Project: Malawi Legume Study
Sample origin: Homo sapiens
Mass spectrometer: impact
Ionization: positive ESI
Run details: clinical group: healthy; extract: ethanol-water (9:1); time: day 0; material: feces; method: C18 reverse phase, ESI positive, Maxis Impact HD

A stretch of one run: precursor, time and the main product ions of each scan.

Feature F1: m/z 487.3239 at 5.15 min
<peaks>
156.0889   7
162.1107   9
163.0610   8
179.1407   8
185.0132   7
187.1441   7
229.9457   7
282.1786   9
303.0003   7
321.1374   7
357.2707   11
394.2385   8
409.1838   11
411.1927   22
427.1978   17
429.1899   18
431.2455   9
435.5307   8
437.1159   7
439.2702   7
447.2182   32
448.2149   13
449.2438   9
463.2001   9
465.1938   8
465.2314   19
465.2664   9
487.3219   100
</peaks>

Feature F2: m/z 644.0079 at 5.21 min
<peaks>
133.0835   12
140.0694   7
158.0840   6
192.9949   8
247.0822   8
251.1670   7
283.1800   7
327.0965   7
337.0610   6
346.0273   6
371.9786   7
386.4217   5
411.0402   5
417.1682   6
418.0635   7
449.1382   6
467.8262   11
469.0512   5
473.9617   6
475.2254   7
512.8870   6
536.2261   6
569.7322   9
587.2489   8
597.3737   7
598.3339   9
605.0289   8
644.0090   100
</peaks>

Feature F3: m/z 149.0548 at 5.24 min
<peaks>
99.0040   32
105.0321   100
121.0293   29
121.0775   32
122.0695   36
126.0261   40
131.9290   32
132.0042   60
132.1009   41
146.0497   40
</peaks>

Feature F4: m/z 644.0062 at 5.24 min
<peaks>
142.9338   4
209.0597   5
255.0059   3
277.1186   3
287.0632   3
301.0293   3
316.3534   12
317.0257   4
320.0996   5
337.1017   6
345.1594   3
356.8150   3
395.0569   3
404.2039   5
404.9258   3
490.2390   3
506.2682   3
509.1941   4
517.1169   3
525.5230   3
539.2063   3
546.4951   4
589.6711   3
597.3304   3
599.5466   3
600.4337   3
600.5292   3
644.0090   100
</peaks>

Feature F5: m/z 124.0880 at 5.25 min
<peaks>
83.0597   5
84.9708   4
108.0420   5
124.0882   100
</peaks>

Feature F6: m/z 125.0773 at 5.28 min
<peaks>
84.9583   100
125.0808   86
</peaks>

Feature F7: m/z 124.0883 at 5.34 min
<peaks>
81.0654   2
102.9720   2
116.9686   2
124.0867   100
</peaks>

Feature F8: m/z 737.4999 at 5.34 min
<peaks>
115.9632   7
184.0700   11
204.0663   8
205.1203   7
232.9494   9
254.9026   9
285.1162   6
313.2738   8
347.9669   8
369.1241   7
398.8770   9
412.0016   8
415.1780   7
490.0479   9
547.2294   7
560.2302   10
603.9722   6
622.0516   7
634.2551   8
638.8144   7
644.0032   9
665.5642   7
676.3174   8
680.2142   7
693.0076   8
699.0196   8
734.5764   11
737.5007   100
</peaks>

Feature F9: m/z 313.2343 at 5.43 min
<peaks>
105.0328   12
123.0777   2
149.0213   3
149.0601   100
150.0663   3
157.0655   3
163.1088   2
177.0201   3
198.0764   2
201.0328   2
230.1391   2
239.0128   2
253.1232   3
256.1302   3
267.0446   3
269.1333   2
270.2674   2
273.0060   3
285.1142   3
289.9456   3
295.1694   2
295.2315   3
296.1492   3
303.6717   3
311.0359   3
311.0835   3
313.2332   26
</peaks>

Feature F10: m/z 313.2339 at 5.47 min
<peaks>
85.0285   2
105.0326   11
107.9501   2
124.0783   3
132.0899   2
149.0599   100
150.0660   2
189.8508   2
239.0974   2
272.9947   3
311.1704   2
313.2360   74
</peaks>

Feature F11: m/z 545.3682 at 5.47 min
<peaks>
119.0587   5
122.0237   5
148.0065   5
226.9666   10
236.9269   7
240.9592   6
265.9284   5
276.0399   7
289.9390   5
307.9352   5
311.2200   6
320.1302   7
337.1028   22
339.2984   6
349.2919   9
397.9980   6
407.0779   10
414.2642   5
416.1725   5
426.1483   5
449.0273   5
461.2425   7
496.7397   6
503.3428   6
505.1794   5
514.5252   6
518.7216   5
545.3662   100
</peaks>

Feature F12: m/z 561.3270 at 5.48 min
<peaks>
87.0430   8
115.0607   7
132.1027   6
140.9953   7
178.9703   6
188.9607   7
195.1021   5
197.0214   5
235.9563   7
248.1250   6
249.1139   7
275.1542   7
302.9539   5
319.0625   8
323.0836   7
331.1707   7
337.1176   11
365.1667   6
369.0406   9
384.7864   9
403.9645   6
412.0414   8
469.5330   8
475.1007   5
503.2838   6
515.3172   9
558.3959   7
561.3251   100
</peaks>

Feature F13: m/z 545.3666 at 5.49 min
<peaks>
151.1105   5
177.1110   6
211.1004   7
242.0299   4
263.1680   5
271.0309   6
276.0409   10
280.1548   6
290.9600   5
337.0683   5
337.0972   5
347.0360   5
361.0193   4
379.0068   7
385.0757   5
397.4856   9
425.9747   4
440.0872   4
460.0034   6
499.8465   4
501.2300   5
503.3279   6
514.0172   6
514.6769   7
518.0096   4
542.4991   7
543.3712   4
545.3665   100
</peaks>

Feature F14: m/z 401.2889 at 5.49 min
<peaks>
111.0780   9
115.9585   11
123.0835   11
125.0200   10
160.9898   9
177.0170   12
177.9798   9
232.8760   9
255.1893   10
261.1442   10
296.0041   9
300.9431   9
309.9499   8
316.9489   9
319.9706   8
333.2105   10
345.0501   9
345.1549   9
357.0019   12
360.0000   8
376.0182   10
378.0002   9
384.3054   12
385.3119   10
387.9689   12
399.2453   14
399.3061   30
401.2863   100
</peaks>

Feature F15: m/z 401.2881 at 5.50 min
<peaks>
81.0654   4
97.9902   4
124.0258   5
137.0594   4
176.9864   4
189.0878   6
223.1281   5
271.9340   4
288.2694   5
311.9605   5
318.9963   5
319.1832   5
342.0988   6
346.0678   6
347.9997   5
356.9988   6
362.8805   6
366.2992   5
366.9987   11
367.9853   5
372.0173   5
373.2088   4
382.0164   7
384.3240   9
393.3780   6
399.2414   8
399.3044   13
401.2878   100
</peaks>

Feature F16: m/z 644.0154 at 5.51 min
<peaks>
136.9203   5
189.0164   8
189.1050   7
190.9244   7
197.0137   5
221.1405   12
253.1393   6
300.2648   5
306.2134   5
323.9272   6
331.2299   5
334.2720   6
335.0363   7
337.1196   6
365.1358   8
396.8806   5
397.0697   7
414.1016   9
454.1093   5
494.0169   9
495.2487   6
510.0109   5
513.2051   6
518.2386   5
522.2748   6
623.3037   7
642.3382   7
644.0103   100
</peaks>

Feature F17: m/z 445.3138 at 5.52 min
<peaks>
128.9976   11
130.0461   13
170.1001   7
188.9881   7
190.0670   6
199.1660   6
205.1257   5
229.2181   7
265.0817   7
277.0478   6
286.1698   7
293.1416   8
310.8752   5
316.1001   7
319.1888   6
334.9591   7
378.9351   7
385.0397   5
387.6917   7
389.1684   5
392.7799   6
421.1318   7
442.3401   6
443.2023   8
443.2662   5
443.3116   7
443.3483   16
445.3168   100
</peaks>

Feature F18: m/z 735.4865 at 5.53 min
<peaks>
111.0424   7
141.0724   7
175.1336   6
235.0553   7
271.1299   6
323.2520   5
337.1011   7
341.1760   5
344.8969   5
345.6598   7
383.9876   8
401.2012   6
422.3150   7
425.1154   8
438.0209   5
455.1324   9
457.0936   7
516.8528   6
536.6014   5
543.0356   6
574.7742   6
630.3805   6
662.0399   6
668.7571   6
691.6447   11
732.4466   6
733.5563   9
735.4852   100
</peaks>

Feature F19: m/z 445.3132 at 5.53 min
<peaks>
85.0286   6
109.0634   4
127.0330   6
127.1071   4
183.1351   7
207.1050   5
228.0247   5
231.0659   4
239.1484   5
257.1367   6
265.0137   4
269.0611   4
287.0975   7
288.9097   4
298.1804   5
338.9291   6
339.1038   4
355.2562   4
359.2478   4
362.0397   6
362.9909   7
366.0580   5
380.2002   4
400.2499   4
402.8806   6
419.1750   5
443.3401   11
445.3110   100
</peaks>

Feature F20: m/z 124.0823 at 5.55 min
<peaks>
110.0841   100
</peaks>

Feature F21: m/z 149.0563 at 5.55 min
<peaks>
91.0582   6
105.0330   40
106.0357   8
136.9720   9
149.0597   100
</peaks>

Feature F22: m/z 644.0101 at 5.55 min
<peaks>
90.0616   7
149.0617   6
151.0765   6
177.0152   6
189.0361   6
218.1493   7
229.2250   11
253.1989   14
273.2484   8
286.0637   6
294.1273   7
294.2101   6
301.1424   8
331.2267   9
337.1109   8
353.9840   6
365.1384   10
417.0972   6
434.8904   6
477.0192   6
490.1108   7
508.9857   9
540.5429   10
582.2711   8
609.3141   9
641.3034   7
642.3162   11
644.0153   100
</peaks>

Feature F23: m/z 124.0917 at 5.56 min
<peaks>
83.0621   49
84.0446   67
105.0679   77
116.9720   100
</peaks>

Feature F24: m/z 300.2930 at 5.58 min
<peaks>
88.0377   9
100.0737   10
117.0045   10
126.0646   8
131.9573   10
157.0103   11
162.1070   8
211.1134   10
212.1119   10
234.9641   7
239.0493   10
249.1184   7
252.2569   14
255.2911   8
259.0764   7
264.2708   17
265.2668   10
266.1895   10
277.0432   9
279.9250   12
280.2364   13
282.2032   7
282.2788   100
283.1758   8
283.2827   53
284.1804   9
284.2626   8
284.2897   55
</peaks>

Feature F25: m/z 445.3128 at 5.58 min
<peaks>
107.0520   8
128.9526   8
149.0610   8
189.1286   7
203.0163   10
297.1103   8
301.0912   5
301.1921   10
309.9246   6
311.8901   7
323.1784   7
324.0928   7
334.0914   13
341.2009   6
358.1492   10
360.9212   8
374.0273   9
386.1776   7
394.1223   9
406.9986   10
410.3270   8
424.7951   6
432.8889   9
443.2343   7
443.3504   6
445.3156   100
</peaks>

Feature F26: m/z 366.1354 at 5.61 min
<peaks>
74.9906   20
116.9367   23
175.0331   22
179.1762   27
207.0157   25
214.0072   42
221.0793   23
229.9970   21
237.1079   28
295.0534   25
297.2111   41
306.9768   30
309.1858   21
319.1357   28
321.1377   25
329.0341   20
339.2121   32
342.1531   52
366.1362   100
</peaks>

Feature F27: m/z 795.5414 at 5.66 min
<peaks>
165.9878   2
177.0144   1
177.1306   1
184.0728   2
185.0584   2
213.1232   1
307.1211   2
317.2093   2
367.3333   2
451.1747   2
453.5111   1
460.1786   2
484.2873   2
521.1117   1
536.4973   2
546.4811   1
549.1442   1
549.2589   1
608.8349   1
619.0322   1
694.9827   2
706.8949   1
757.8992   2
774.0430   1
780.5117   2
791.5872   3
792.6163   2
795.5436   100
</peaks>

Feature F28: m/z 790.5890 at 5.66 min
<peaks>
117.0927   85
118.1018   26
149.0098   40
151.0103   37
167.0401   24
168.0369   100
182.0864   25
184.0757   37
221.0454   30
245.0008   35
251.9746   28
279.1450   27
352.8381   25
367.2332   28
384.0213   28
403.8257   23
432.0925   35
452.2785   23
472.1034   24
555.2390   27
590.1641   23
644.0040   39
655.8521   28
671.2369   31
761.2844   25
768.5331   30
773.5596   43
782.2655   25
</peaks>

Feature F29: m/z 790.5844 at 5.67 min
<peaks>
117.0845   34
166.0862   42
168.0404   69
175.1300   39
180.0797   35
184.0734   94
203.0116   39
254.9189   32
274.9240   32
277.1736   45
303.0065   46
330.1888   32
358.6765   39
361.9880   34
375.1502   39
387.2307   42
465.2564   38
476.2574   37
596.6575   45
644.0556   45
656.4919   38
660.9877   35
702.9138   34
742.9871   42
770.9935   38
774.5776   42
788.3982   45
790.5743   100
</peaks>

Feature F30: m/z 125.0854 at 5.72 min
<peaks>
83.0599   19
84.0558   16
84.9594   100
90.9458   17
102.9725   32
120.9816   16
</peaks>

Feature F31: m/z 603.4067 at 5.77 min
<peaks>
136.9283   6
151.8934   5
195.9602   7
227.1406   5
228.0581   6
246.9340   6
260.2323   6
284.0288   9
330.0301   5
331.1185   6
341.3015   6
359.0333   6
397.1757   7
399.0984   7
401.9637   7
451.5204   11
453.0770   7
520.5421   6
522.9845   5
534.2023   10
544.3490   6
547.0144   6
561.3540   10
565.3639   6
600.9843   6
601.2715   8
601.3772   6
603.4057   100
</peaks>

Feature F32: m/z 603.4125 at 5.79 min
<peaks>
117.0931   6
124.1148   6
142.9519   8
151.0068   6
227.0673   8
256.9899   7
259.0902   9
289.1397   6
299.2089   8
326.9812   6
337.1378   10
337.1956   6
341.3062   7
341.3238   8
341.9312   6
342.3123   6
364.1450   9
398.8979   7
410.6723   7
461.1255   7
481.9263   9
499.1548   6
523.2776   6
557.1042   8
557.2877   14
583.4192   8
591.5565   8
603.4114   100
</peaks>

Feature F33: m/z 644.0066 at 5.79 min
<peaks>
136.9277   8
137.1016   12
183.0617   7
190.9551   11
222.8849   7
256.9729   9
266.9241   7
287.9662   12
317.2018   7
337.0900   7
347.1253   10
388.1763   10
425.3280   8
521.3040   8
539.2515   10
542.5908   10
552.9764   8
557.2734   41
558.2809   26
575.2982   13
579.6861   10
580.2904   17
598.3262   10
609.1732   7
610.0239   10
616.3116   10
622.3279   8
644.0153   100
</peaks>

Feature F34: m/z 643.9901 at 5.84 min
<peaks>
123.1177   45
136.9212   47
152.1187   40
164.9211   91
172.9478   53
177.9498   66
190.9428   53
208.9662   64
222.8801   60
234.8929   49
263.9418   47
296.8587   53
415.3279   62
487.9714   64
505.9923   51
522.2744   43
539.2844   70
541.2651   45
557.2842   100
565.9912   43
578.0377   60
598.2986   53
598.5194   47
601.9989   47
603.0092   51
616.3453   66
640.9859   53
641.5050   49
</peaks>

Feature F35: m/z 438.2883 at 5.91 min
<peaks>
83.0843   8
117.0922   14
125.0562   9
133.9728   6
139.0095   6
173.0815   7
181.9967   7
203.1290   10
227.0226   6
227.0779   8
233.2012   8
239.9190   10
250.9939   7
256.7621   6
277.9632   9
279.1622   6
296.0652   6
302.0259   8
329.1992   6
330.0258   6
337.0560   8
355.2115   13
376.2994   9
387.6712   8
394.1576   6
419.1156   11
431.1766   7
438.2889   100
</peaks>

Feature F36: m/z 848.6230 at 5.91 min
<peaks>
117.0910   94
134.9265   26
138.0545   29
154.9314   37
175.1334   29
206.0242   34
212.9162   26
235.1802   28
255.9783   26
346.9294   28
349.2633   30
400.7509   28
467.9377   30
479.2354   28
518.3349   28
578.1699   28
602.2635   31
615.9463   29
622.0235   26
653.2883   40
666.9459   26
703.5734   53
705.8463   32
731.1835   30
815.7726   33
828.0387   30
835.5581   37
848.6276   100
</peaks>

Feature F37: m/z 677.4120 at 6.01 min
<peaks>
149.1158   13
167.0720   17
182.9425   16
236.0500   16
337.1028   78
338.0874   10
346.2311   14
365.1349   100
366.1397   48
462.8783   10
465.1837   12
472.0297   15
472.1358   13
477.1558   15
538.5245   16
539.3027   13
568.0344   11
574.3965   16
577.2388   22
583.1370   12
631.3987   35
632.3958   22
634.1918   14
640.3350   11
641.2359   16
667.2841   15
674.3787   10
675.3191   19
</peaks>

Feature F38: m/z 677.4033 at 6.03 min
<peaks>
142.0036   9
159.0967   10
171.8080   8
190.1248   9
230.2912   7
286.0984   10
337.1005   24
343.1599   9
363.1712   8
365.1378   89
366.1273   13
366.1547   15
398.2205   9
433.2413   10
449.1936   7
496.3341   8
520.5165   7
529.8217   7
536.5417   18
537.4897   11
538.5071   10
581.2883   8
631.4244   8
674.4615   12
674.4974   11
674.9158   9
675.0024   8
677.4116   100
</peaks>

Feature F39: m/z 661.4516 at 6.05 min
<peaks>
107.9616   8
137.1339   7
159.0615   10
159.0940   8
165.0839   7
180.9591   6
188.1038   8
213.9841   8
224.1062   8
229.1505   13
253.9388   7
257.0182   10
308.0165   8
318.1887   8
349.8201   7
381.8607   10
393.3385   10
427.3590   10
466.9964   7
484.3834   7
493.0481   10
499.2534   6
500.0763   7
520.5110   7
523.5420   10
536.2401   8
564.3995   6
661.4493   100
</peaks>

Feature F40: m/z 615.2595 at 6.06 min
<peaks>
97.9933   11
136.0734   7
149.0104   8
175.0705   10
185.9424   12
191.9582   7
194.9679   6
212.9164   13
215.9918   7
227.9894   9
250.9081   12
283.1309   7
290.0215   8
297.1376   7
301.1458   10
333.1643   7
337.1056   100
338.1082   22
339.1117   7
395.2660   10
431.0871   9
432.0259   7
444.1274   7
475.9968   12
539.9713   8
542.7792   7
563.0618   15
575.9948   9
</peaks>

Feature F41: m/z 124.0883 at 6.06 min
<peaks>
83.0623   7
107.0625   6
124.0866   100
</peaks>

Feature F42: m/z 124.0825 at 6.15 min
<peaks>
97.0729   53
106.0652   60
107.0593   100
111.0359   40
</peaks>

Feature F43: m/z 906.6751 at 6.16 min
<peaks>
115.0740   26
182.0195   22
255.2164   21
327.6820   19
337.1296   40
362.1767   24
371.1026   23
413.2340   19
418.2488   19
447.2803   18
518.3131   20
545.3123   20
552.0582   25
578.9447   19
594.2634   18
597.0777   40
694.4236   25
737.1722   18
781.3124   25
796.5698   24
802.1422   25
806.4983   19
818.7308   20
848.1576   28
892.6937   20
903.3536   22
904.5623   22
906.6833   100
</peaks>

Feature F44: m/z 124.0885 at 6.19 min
<peaks>
83.0601   7
104.0664   3
124.0866   100
</peaks>

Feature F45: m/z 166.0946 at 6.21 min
<peaks>
84.9615   19
123.0673   8
124.0869   100
143.9984   23
</peaks>

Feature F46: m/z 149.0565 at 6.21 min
<peaks>
80.0481   6
105.0331   24
106.0559   11
123.9703   7
132.1044   7
149.0605   100
</peaks>

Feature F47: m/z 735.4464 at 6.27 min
<peaks>
87.0422   36
113.0728   24
149.1018   21
160.9784   24
194.8912   26
198.0860   31
212.0916   34
220.0460   28
275.9491   28
291.2291   26
316.1484   22
321.1439   31
337.0489   38
368.9296   28
391.1104   29
447.1582   27
462.9022   29
482.7971   22
485.2641   26
526.0995   28
560.2199   41
565.8972   23
619.9453   26
689.3585   24
689.4468   100
732.4459   32
733.0461   27
733.5022   23
</peaks>

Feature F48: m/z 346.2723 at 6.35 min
<peaks>
80.9476   6
129.1030   5
144.0906   8
164.0775   11
209.0515   6
223.1255   6
246.9901   10
256.0911   7
271.2025   7
330.2146   8
331.1991   9
339.2250   10
344.3107   6
346.2690   100
</peaks>

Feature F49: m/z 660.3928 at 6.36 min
<peaks>
133.0455   9
162.1117   7
177.1735   10
209.0036   6
224.9355   5
229.1593   6
280.9771   7
306.0793   5
337.1028   100
338.1062   18
338.1736   6
345.2379   5
347.1478   6
347.2701   13
347.9928   8
359.0545   8
360.2161   9
367.2105   6
403.1263   5
444.1547   8
462.3637   8
523.4764   6
544.3353   7
572.8922   7
584.0753   7
619.0532   8
619.1776   8
658.3724   7
</peaks>

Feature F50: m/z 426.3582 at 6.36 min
<peaks>
85.0263   17
86.0258   7
86.1054   6
115.0737   6
133.0918   8
144.0994   7
180.0993   6
210.9585   5
217.0759   6
239.1476   6
255.1556   5
283.1886   6
312.9726   6
314.0289   6
339.2208   6
339.7055   6
343.0844   6
357.2380   6
358.2370   8
359.0476   6
367.2935   7
388.2095   5
398.2648   6
405.2034   6
407.3466   6
424.2763   6
424.3431   19
426.3540   100
</peaks>

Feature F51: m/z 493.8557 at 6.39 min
<peaks>
99.0793   15
104.1066   83
117.0914   64
124.9950   20
133.0810   12
159.0101   16
184.0733   100
209.9283   15
216.9129   12
227.1299   19
249.1854   14
258.1134   17
292.2208   13
313.2698   23
333.1180   13
337.1144   12
352.6961   13
353.2960   15
393.1968   13
407.0567   19
418.2964   14
438.9212   12
475.1129   15
478.3430   13
491.2597   14
491.3039   17
491.5374   14
492.3354   13
</peaks>
